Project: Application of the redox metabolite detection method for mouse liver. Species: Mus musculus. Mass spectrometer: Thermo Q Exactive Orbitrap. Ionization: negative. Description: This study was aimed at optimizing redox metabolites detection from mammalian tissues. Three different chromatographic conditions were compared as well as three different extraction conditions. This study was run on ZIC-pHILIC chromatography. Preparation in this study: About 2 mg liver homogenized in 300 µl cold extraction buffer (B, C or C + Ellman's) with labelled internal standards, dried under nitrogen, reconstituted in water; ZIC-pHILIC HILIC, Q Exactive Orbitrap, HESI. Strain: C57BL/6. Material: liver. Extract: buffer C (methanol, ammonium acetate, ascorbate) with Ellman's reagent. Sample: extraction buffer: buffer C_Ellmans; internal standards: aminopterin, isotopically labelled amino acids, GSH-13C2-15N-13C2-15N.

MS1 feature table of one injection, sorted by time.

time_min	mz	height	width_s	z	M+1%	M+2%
10.61	254.875	3.1e4	14	-	-	-
10.62	314.906	2.7e5	12	-	-	-
10.62	357.000	2.6e5	13	1	7	-
10.62	355.089	2.5e5	14	1	12	-
10.62	275.022	1.0e5	8	-	-	-
10.62	434.865	8.2e4	12	-	-	-
10.62	333.027	6.8e4	10	-	-	-
10.62	252.973	4.5e4	11	-	-	-
10.62	335.043	4.1e4	11	-	-	-
10.62	357.948	3.6e4	11	-	-	-
10.62	214.883	3.5e4	18	-	-	-
10.62	326.989	3.3e4	8	-	-	-
10.64	260.026	1.3e5	19	-	-	-
10.64	236.903	5.7e4	12	-	-	-
10.64	453.066	4.3e4	13	-	-	-
10.64	532.843	4.1e4	11	-	-	-
10.64	288.997	3.9e4	13	-	-	-
10.66	176.936	4.4e5	15	-	-	-
10.66	216.929	3.8e5	15	-	-	-
10.66	492.942	2.7e5	7	1	13	8
10.66	257.982	2.2e5	4	1	19	-
10.66	174.947	1.8e5	22	-	-	-
10.66	503.055	1.4e5	4	-	-	-
10.66	364.992	1.4e5	4	-	-	-
10.66	317.033	1.4e5	4	-	-	-
10.66	254.913	1.3e5	12	-	-	-
10.66	198.918	1.2e5	20	-	-	-
10.66	412.883	1.1e5	11	-	-	-
10.66	309.047	8.3e4	4	-	-	-
10.66	259.985	7.9e4	4	-	-	-
10.66	476.959	7.5e4	12	-	-	-
10.66	168.991	7.2e4	11	-	-	-
10.66	292.924	6.2e4	11	-	-	-
10.66	260.993	5.7e4	4	-	-	-
10.66	791.945	5.2e4	7	-	-	-
10.66	361.023	3.8e4	6	-	-	-
10.66	316.036	3.6e4	4	-	-	-
10.66	158.925	3.4e4	11	-	-	-
10.66	123.056	3.2e4	22	-	-	-
10.66	330.871	3.2e4	14	-	-	-
10.68	356.862	3.3e4	21	-	-	-
10.70	333.060	4.1e5	13	1	10	4
10.70	118.952	1.1e5	22	-	-	-
10.70	336.888	1.1e5	15	-	-	-
10.70	378.982	1.1e5	13	-	-	-
10.70	261.038	9.8e4	11	-	-	-
10.70	348.026	6.7e4	11	-	-	-
10.70	334.880	6.2e4	12	-	-	-
10.70	601.140	4.1e4	12	-	-	-
10.70	554.825	3.9e4	9	-	-	-
10.70	98.974	3.9e4	15	-	-	-
10.70	519.053	3.5e4	9	-	-	-
10.70	408.047	3.3e4	7	-	-	-
10.72	409.044	1.0e5	13	1	20	-
10.73	349.022	2.8e5	11	1	16	-
10.73	425.039	1.4e5	13	1	11	-
10.73	152.927	9.3e4	24	-	-	-
10.73	406.032	6.4e4	13	-	-	-
10.73	135.024	6.2e4	9	-	-	-
10.73	192.920	5.1e4	20	-	-	-
10.73	220.900	4.6e4	22	-	-	-
10.73	261.027	4.6e4	15	-	-	-
10.73	136.950	4.1e4	28	-	-	-
10.73	424.042	3.8e4	11	-	-	-
10.73	533.206	3.4e4	18	-	-	-
10.73	357.970	3.3e4	13	-	-	-
10.73	424.951	3.2e4	11	-	-	-
10.73	232.894	3.1e4	17	-	-	-
10.73	127.040	3.0e4	42	-	-	-
10.75	629.138	1.9e5	12	1	27	7
10.77	328.938	1.2e5	19	-	-	-
10.77	387.011	1.1e5	13	-	-	-
10.77	84.009	8.8e4	171	-	-	-
10.77	393.013	8.7e4	13	-	-	-
10.77	136.962	6.2e4	50	-	-	-
10.77	446.933	5.5e4	13	-	-	-
10.77	506.969	4.6e4	10	-	-	-
10.77	221.060	4.3e4	10	-	-	-
10.77	473.170	4.2e4	23	-	-	-
10.79	407.028	2.4e5	23	1	14	-
10.79	397.964	6.6e4	7	-	-	-
10.79	259.985	3.8e4	7	-	-	-
10.80	391.034	2.0e5	6	-	-	-
10.80	326.974	1.9e5	17	1	8	-
10.80	110.025	1.3e5	187	-	-	-
10.80	467.046	1.1e5	13	-	-	-
10.80	503.056	8.5e4	6	-	-	-
10.80	390.037	6.0e4	7	-	-	-
10.80	367.052	5.2e4	6	-	-	-
10.80	91.040	3.9e4	123	-	-	-
10.80	440.916	3.3e4	13	-	-	-
10.80	462.897	3.3e4	28	-	-	-
10.84	497.056	2.3e5	12	1	15	-
10.84	348.956	1.0e5	23	-	-	-
10.84	96.978	8.5e4	96	-	-	-
10.84	408.993	7.6e4	13	-	-	-
10.84	199.001	7.3e4	13	-	-	-
10.84	346.948	5.9e4	15	-	-	-
10.84	342.939	4.0e4	16	-	-	-
10.88	179.056	4.2e5	17	-	-	-
10.88	228.997	3.4e5	25	-	-	-
10.88	437.019	1.6e5	14	1	25	-
10.88	415.038	1.0e5	13	1	17	-
10.88	519.038	9.6e4	9	1	17	-
10.88	456.994	8.1e4	12	1	16	-
10.88	459.001	7.9e4	15	1	19	-
10.88	212.033	7.9e4	15	-	-	-
10.88	387.118	7.5e4	14	-	-	-
10.88	379.033	4.4e4	21	-	-	-
10.88	489.027	4.1e4	13	-	-	-
10.88	579.075	3.8e4	9	-	-	-
10.88	160.962	3.5e4	13	-	-	-
10.88	153.092	3.3e4	53	-	-	-
10.88	452.984	3.0e4	14	-	-	-
10.91	503.056	4.5e5	4	-	-	-
10.91	445.054	4.5e5	12	1	11	3
10.91	364.992	3.0e5	4	-	-	-
10.91	286.061	2.3e5	7	-	-	-
10.91	259.985	2.0e5	4	-	-	-
10.91	332.063	1.7e5	4	-	-	-
10.91	157.012	1.7e5	24	-	-	-
10.91	390.037	1.6e5	4	-	-	-
10.91	602.988	1.5e5	21	-	-	-
10.91	304.061	1.5e5	7	-	-	-
10.91	367.053	1.3e5	4	-	-	-
10.91	260.993	1.3e5	5	-	-	-
10.91	351.038	1.1e5	15	-	-	-
10.91	411.060	9.9e4	4	-	-	-
10.91	275.013	7.5e4	7	-	-	-
10.91	310.989	7.3e4	24	-	-	-
10.91	276.988	6.7e4	7	-	-	-
10.91	297.883	4.5e4	4	-	-	-
10.91	335.017	3.4e4	5	-	-	-
10.91	157.051	3.3e4	20	-	-	-
10.91	480.983	3.1e4	13	-	-	-
10.93	319.044	9.3e4	15	-	-	-
10.95	505.989	2.8e5	15	1	11	-
10.95	263.475	1.0e5	21	2	22	-
10.95	164.955	5.1e4	129	-	-	-
10.95	137.967	3.9e4	39	-	-	-
10.97	282.020	4.1e5	15	-	-	-
10.99	426.938	5.1e5	4	1	20	-
10.99	570.999	5.0e5	4	1	22	-
10.99	138.986	3.7e5	7	-	-	-
10.99	145.014	3.7e5	9	-	-	-
10.99	195.051	3.4e5	9	-	-	-
10.99	527.044	3.3e5	3	-	-	-
10.99	260.993	3.2e5	4	-	-	-
10.99	665.110	3.1e5	7	-	-	-
10.99	347.040	3.0e5	4	-	-	-
10.99	566.980	2.8e5	3	-	-	-
10.99	229.987	2.6e5	7	-	-	-
10.99	375.038	2.4e5	7	-	-	-
10.99	367.052	2.3e5	7	-	-	-
10.99	145.062	2.3e5	9	-	-	-
10.99	275.013	1.9e5	4	-	-	-
10.99	276.988	1.8e5	4	-	-	-
10.99	362.994	1.8e5	4	-	-	-
10.99	323.029	1.7e5	4	-	-	-
10.99	321.985	1.6e5	7	-	-	-
10.99	351.058	1.5e5	7	-	-	-
10.99	350.976	1.4e5	7	-	-	-
10.99	340.125	1.4e5	7	-	-	-
10.99	606.075	1.3e5	7	-	-	-
10.99	325.520	1.1e5	14	2	30	-
10.99	527.958	9.2e4	15	1	21	-
10.99	586.994	7.6e4	5	-	-	-
10.99	685.011	6.8e4	15	-	-	-
10.99	192.023	6.7e4	18	-	-	-
10.99	282.522	6.6e4	12	2	36	-
10.99	652.049	6.6e4	13	1	40	-
10.99	112.041	4.4e4	31	-	-	-
10.99	93.018	4.3e4	9	-	-	-
10.99	72.993	4.3e4	44	-	-	-
10.99	541.021	4.1e4	6	-	-	-
10.99	109.041	4.1e4	103	-	-	-
10.99	166.044	4.0e4	11	-	-	-
10.99	706.992	3.5e4	9	-	-	-
10.99	155.072	3.4e4	24	-	-	-
10.99	151.077	3.3e4	26	-	-	-
10.99	169.124	3.2e4	66	-	-	-
10.99	493.945	3.2e4	8	-	-	-
10.99	625.952	3.0e4	8	-	-	-
11.02	587.031	1.4e5	12	1	10	5
11.02	402.996	1.0e5	14	-	-	-
11.02	206.989	6.5e4	22	-	-	-
11.02	603.991	3.1e4	25	-	-	-
11.06	106.996	2.1e5	53	-	-	-
11.06	189.052	4.6e4	13	-	-	-
11.06	145.124	3.6e4	55	-	-	-
11.06	230.997	3.4e4	4	-	-	-
11.06	198.918	3.1e4	20	-	-	-
11.08	239.004	3.5e4	32	-	-	-
11.10	197.977	7.4e4	9	-	-	-
11.10	353.009	4.8e4	16	-	-	-
11.10	365.995	4.4e4	6	-	-	-
11.10	592.056	3.7e4	13	-	-	-
11.10	388.967	3.1e4	19	-	-	-
11.12	286.060	8.5e4	6	-	-	-
11.13	135.035	3.4e5	9	-	-	-
11.13	482.011	6.9e4	13	-	-	-
11.13	254.989	4.0e4	23	-	-	-
11.13	234.158	3.1e4	5	-	-	-
11.15	384.033	2.0e5	14	-	-	-
11.15	570.074	4.9e4	12	-	-	-
11.17	180.522	2.7e5	13	-	-	-
11.17	282.085	9.5e4	14	-	-	-
11.17	406.016	5.8e4	14	-	-	-
11.17	460.029	4.7e4	11	-	-	-
11.17	155.108	4.7e4	57	-	-	-
11.17	289.116	4.0e4	10	-	-	-
11.17	725.113	3.7e4	9	-	-	-
11.21	309.507	2.4e5	15	2	21	-
11.21	78.959	2.0e5	37	-	-	-
11.21	197.977	8.4e4	9	-	-	-
11.21	622.083	8.1e4	10	1	20	-
11.21	396.971	7.5e4	15	-	-	-
11.21	154.088	3.0e4	35	-	-	-
11.23	286.060	7.1e4	5	-	-	-
11.23	359.043	4.6e4	12	-	-	-
11.24	742.072	3.6e5	13	1	25	-
11.24	129.019	3.6e5	59	-	-	-
11.24	558.066	2.5e5	29	1	23	-
11.24	76.970	2.1e5	194	-	-	-
11.24	332.063	1.9e5	5	-	-	-
11.24	199.001	1.1e5	15	-	-	-
11.24	467.045	8.9e4	11	1	12	-
11.24	620.023	5.2e4	12	-	-	-
11.24	138.980	3.2e4	15	-	-	-
11.28	184.986	2.4e5	24	-	-	-
11.28	118.999	1.2e5	15	-	-	-
11.28	357.000	1.2e5	11	-	-	-
11.28	519.052	1.0e5	9	1	13	-
11.28	349.055	1.0e5	15	-	-	-
11.28	160.962	8.5e4	15	-	-	-
11.28	489.027	5.1e4	10	-	-	-
11.28	149.010	4.7e4	39	-	-	-
11.28	541.035	4.2e4	9	-	-	-
11.28	212.955	4.2e4	18	-	-	-
11.32	378.982	9.5e4	16	-	-	-
11.32	289.068	5.9e4	10	-	-	-
11.32	764.056	4.2e4	15	-	-	-
11.32	425.082	4.0e4	10	-	-	-
11.32	337.000	4.0e4	12	-	-	-
11.34	394.939	3.2e4	9	-	-	-
11.35	257.982	2.5e5	4	1	21	30
11.35	147.030	2.5e5	53	1	6	-
11.35	364.991	1.6e5	4	-	-	-
11.35	332.063	1.5e5	4	-	-	-
11.35	503.055	1.3e5	6	-	-	-
11.35	397.964	1.1e5	4	-	-	-
11.35	351.057	7.2e4	4	-	-	-
11.35	308.981	5.9e4	6	-	-	-
11.35	286.060	5.8e4	4	-	-	-
11.35	260.993	5.6e4	7	-	-	-
11.35	276.987	4.3e4	4	-	-	-
11.35	221.182	4.1e4	20	-	-	-
11.35	127.004	3.5e4	63	-	-	-
11.35	572.001	3.3e4	3	-	-	-
11.35	271.057	3.2e4	11	-	-	-
11.35	362.994	3.0e4	3	-	-	-
11.39	115.077	3.5e5	31	-	-	-
11.39	371.539	2.3e5	12	2	31	-
11.39	744.087	1.4e5	18	1	26	-
11.41	665.217	6.5e4	23	1	29	-
11.43	128.035	1.4e5	24	-	-	-
11.43	140.978	5.6e4	55	-	-	-
11.43	268.050	5.4e4	14	-	-	-
11.43	235.122	3.9e4	37	-	-	-
11.43	232.925	3.0e4	20	-	-	-
11.43	260.892	3.0e4	10	-	-	-
11.46	332.063	1.6e5	4	-	-	-
11.46	503.055	1.1e5	5	-	-	-
11.46	351.058	9.6e4	4	-	-	-
11.46	188.940	7.5e4	33	-	-	-
11.46	224.916	7.2e4	24	-	-	-
11.46	158.944	7.1e4	28	-	-	-
11.46	286.060	6.6e4	7	-	-	-
11.46	190.036	5.4e4	15	-	-	-
11.46	169.087	4.3e4	68	-	-	-
11.46	204.913	3.0e4	24	-	-	-
11.50	172.958	2.0e5	28	-	-	-
11.50	146.046	1.7e5	13	-	-	-
11.50	222.915	9.3e4	24	-	-	-
11.50	197.974	6.3e4	15	-	-	-
11.50	192.920	6.2e4	26	-	-	-
11.50	113.061	3.3e4	35	-	-	-
11.53	198.955	4.6e4	52	-	-	-
11.53	643.119	4.5e4	14	1	23	-
11.53	309.088	4.3e4	12	-	-	-
11.53	206.950	4.2e4	39	-	-	-
11.53	173.958	3.5e4	13	-	-	-
11.53	93.019	3.4e4	24	-	-	-
11.53	140.966	3.2e4	31	-	-	-
11.53	166.023	3.2e4	42	-	-	-
11.57	90.971	2.2e5	31	-	-	-
11.57	115.004	2.0e5	31	-	-	-
11.57	154.948	5.9e4	42	-	-	-
11.57	197.999	4.9e4	15	-	-	-
11.57	258.891	3.4e4	21	-	-	-
11.57	74.994	3.2e4	53	-	-	-
11.57	264.908	3.1e4	12	-	-	-
11.61	137.025	3.7e4	74	-	-	-
11.61	93.019	3.7e4	18	-	-	-
11.61	184.968	3.2e4	22	-	-	-
11.64	286.061	3.9e5	4	-	-	-
11.64	304.061	3.0e5	4	-	-	-
11.64	346.056	2.4e5	4	-	-	-
11.64	177.029	2.0e5	15	-	-	-
11.64	394.987	1.8e5	7	-	-	-
11.64	527.044	1.7e5	5	-	-	-
11.64	260.993	1.5e5	4	-	-	-
11.64	175.031	1.5e5	15	-	-	-
11.64	229.987	1.2e5	5	-	-	-
11.64	362.994	1.1e5	4	-	-	-
11.64	665.110	1.1e5	4	-	-	-
11.64	347.039	9.7e4	7	-	-	-
11.64	276.988	9.6e4	4	-	-	-
11.64	275.013	8.8e4	7	-	-	-
11.64	333.066	8.7e4	4	-	-	-
11.64	323.029	8.3e4	5	-	-	-
11.64	350.976	6.7e4	4	-	-	-
11.64	606.076	5.1e4	7	-	-	-
11.64	110.970	4.9e4	13	-	-	-
11.64	302.052	4.9e4	6	-	-	-
11.64	380.544	4.7e4	13	2	34	-
11.64	371.084	4.3e4	16	-	-	-
11.64	216.934	3.6e4	13	-	-	-
11.64	250.948	3.5e4	11	-	-	-
11.64	290.088	3.4e4	8	-	-	-
11.64	318.084	3.3e4	16	-	-	-
11.64	229.012	3.0e4	8	-	-	-
11.68	254.982	4.1e5	20	1	8	-
11.68	288.950	1.8e5	15	-	-	-
11.68	210.973	1.6e5	18	-	-	-
11.68	228.932	6.6e4	26	-	-	-
11.68	270.939	4.8e4	14	-	-	-
11.68	287.953	4.7e4	14	-	-	-
11.68	150.963	4.5e4	13	-	-	-
11.68	366.928	3.6e4	7	-	-	-
11.68	258.921	3.1e4	14	-	-	-
11.72	286.920	2.1e5	168	1	13	52
11.72	175.017	1.0e5	9	-	-	-
11.72	265.020	1.0e5	11	-	-	-
11.72	398.957	4.3e4	12	-	-	-
11.72	273.006	3.2e4	9	-	-	-
11.74	570.999	3.5e5	10	1	25	-
11.74	426.938	2.9e5	10	1	14	12
11.74	346.057	2.3e5	8	1	11	-
11.74	304.061	2.2e5	8	-	-	-
11.74	260.993	1.8e5	5	1	14	8
11.74	367.053	1.5e5	14	-	-	-
11.74	527.044	1.5e5	5	1	23	-
11.74	359.043	1.3e5	10	-	-	-
11.74	375.038	1.2e5	16	-	-	-
11.74	665.110	1.1e5	4	-	-	-
11.74	362.994	1.0e5	8	-	-	-
11.74	350.976	8.1e4	9	-	-	-
11.74	323.029	7.8e4	8	-	-	-
11.74	321.986	7.4e4	5	-	-	-
11.74	416.948	6.4e4	9	-	-	-
11.74	278.999	5.9e4	10	-	-	-
11.74	466.115	3.7e4	7	-	-	-
11.74	586.994	3.0e4	15	-	-	-
11.75	171.007	5.0e5	15	-	-	-
11.75	286.061	4.4e5	7	-	-	-
11.75	115.004	4.3e5	9	-	-	-
11.75	169.992	3.8e5	15	-	-	-
11.75	123.999	3.8e5	31	-	-	-
11.75	790.943	3.4e5	11	1	36	19
11.75	195.051	2.4e5	18	-	-	-
11.75	138.986	1.9e5	15	-	-	-
11.75	128.035	1.8e5	142	-	-	-
11.75	276.988	1.4e5	8	-	-	-
11.75	145.062	1.0e5	13	-	-	-
11.75	229.987	9.0e4	7	-	-	-
11.75	275.012	6.4e4	7	-	-	-
11.75	340.126	6.1e4	11	-	-	-
11.75	373.039	5.4e4	8	1	41	-
11.75	358.048	4.9e4	7	-	-	-
11.75	277.996	4.5e4	6	-	-	-
11.75	539.025	4.1e4	7	-	-	-
11.75	588.077	4.1e4	13	-	-	-
11.75	119.035	3.6e4	11	-	-	-
11.75	253.002	3.5e4	27	-	-	-
11.75	326.188	3.5e4	45	-	-	-
11.75	282.029	3.4e4	7	-	-	-
11.75	166.044	3.4e4	39	-	-	-
11.75	197.007	3.1e4	11	-	-	-
11.79	633.130	9.4e4	13	1	29	-
11.79	173.082	3.8e4	57	-	-	-
11.79	99.045	3.6e4	20	-	-	-
11.79	306.067	3.6e4	12	-	-	-
11.79	165.997	3.3e4	22	-	-	-
11.83	305.069	3.8e5	12	2	26	-
11.83	118.942	3.1e5	11	-	-	-
11.83	98.956	7.1e4	17	-	-	-
11.83	273.002	3.9e4	10	-	-	-
11.83	127.077	3.6e4	57	-	-	-
11.83	93.019	3.2e4	9	-	-	-
